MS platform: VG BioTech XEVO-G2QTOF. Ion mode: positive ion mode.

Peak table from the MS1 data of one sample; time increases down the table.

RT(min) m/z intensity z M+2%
1.20 115.040 1.1e2 - -
1.20 244.077 1.8e2 - -
1.20 169.972 1.3e2 - -
1.20 262.090 1.2e2 - -
1.20 174.077 1.2e2 - -
1.21 189.040 2.5e2 - -
1.21 193.930 1.4e2 - -
1.21 118.941 1.1e2 - -
1.22 335.945 2.5e2 - -
1.22 147.079 1.7e2 - -
1.23 111.009 2.1e2 - -
1.23 130.086 1.6e2 - -
1.23 186.107 1.2e2 - -
1.23 233.060 1.5e2 - -
1.23 134.045 1.2e2 - -
1.23 335.976 1.1e2 - -
1.24 230.993 1.6e2 - -
1.24 147.030 1.3e2 - -
1.24 228.124 1.1e2 - -
1.24 157.009 1.9e2 - -
1.24 287.978 1.2e2 - -
1.25 230.987 2.2e2 - -
1.26 143.957 1.2e2 - -
1.26 130.021 1.2e2 - -
1.26 148.063 1.3e2 - -
1.27 263.957 2.2e2 - -
1.27 70.066 1.5e2 - -
1.28 205.950 2.1e2 - -
1.28 172.062 1.6e2 - -
1.28 149.932 1.2e2 - -
1.28 233.057 2.2e2 - -
1.29 157.013 3.5e2 - -
1.29 348.074 2.4e2 - -
1.29 201.957 2.1e2 - -
1.29 189.039 1.4e2 - -
1.30 277.030 2.6e2 - -
1.30 148.060 2.5e2 - -
1.30 348.063 1.6e2 - -
1.31 100.039 3.5e2 - -
1.31 104.054 1.6e2 - -
1.31 110.008 1.4e2 - -
1.31 145.047 1.1e2 - -
1.32 576.094 1.9e2 - -
1.32 335.080 1.6e2 - -
1.35 345.125 3.4e2 - -
1.35 523.169 3.2e2 - -
1.35 323.975 2.3e2 - -
1.35 315.007 2.2e2 - -
1.35 340.086 1.7e2 - -
1.36 196.979 1.8e2 - -
1.36 405.001 1.6e2 - -
1.38 143.128 2.2e2 - -
1.38 286.085 1.5e2 - -
1.38 579.101 1.2e2 - -
1.38 76.022 1.1e2 - -
1.38 245.091 1.1e2 - -
1.39 571.188 2.4e2 - -
1.39 317.018 2.2e2 - -
1.39 172.974 1.7e2 - -
1.40 147.077 3.7e2 - -
1.41 340.076 1.1e2 - -
1.42 231.095 1.4e2 - -
1.44 247.096 2.8e2 - -
1.44 382.021 1.4e2 - -
1.44 137.061 1.3e2 - -
1.45 102.055 2.1e2 - -
1.45 382.016 2.1e2 - -
1.45 137.055 1.2e2 - -
1.45 143.959 1.1e2 - -
1.48 335.946 2.8e2 - -
1.48 291.948 2.4e2 - -
1.48 305.970 1.5e2 - -
1.49 175.022 2.0e2 - -
1.49 148.064 1.5e2 - -
1.50 437.975 2.4e2 1 -
1.50 426.014 2.4e2 - -
1.50 309.101 1.3e2 - -
1.50 159.967 1.2e2 - -
1.50 437.968 2.4e2 - -
1.50 201.952 2.1e2 - -
1.50 175.026 1.4e2 - -
1.50 438.987 1.3e2 - -
1.51 147.027 3.5e2 - -
1.51 335.934 1.7e2 - -
1.52 230.990 3.3e2 - -
1.52 228.125 1.8e2 - -
1.52 130.021 1.6e2 - -
1.53 335.941 3.4e2 - -
1.53 130.970 1.9e2 - -
1.54 120.064 1.5e2 - -
1.54 190.074 1.3e2 - -
1.55 170.077 1.8e2 - -
1.55 135.944 1.3e2 - -
1.55 147.929 1.3e2 - -
1.56 302.068 2.9e2 - -
1.56 186.955 1.1e2 - -
1.56 201.960 2.5e2 - -
1.56 203.955 1.1e2 - -
1.57 148.060 2.0e2 - -
1.57 256.130 2.0e2 - -
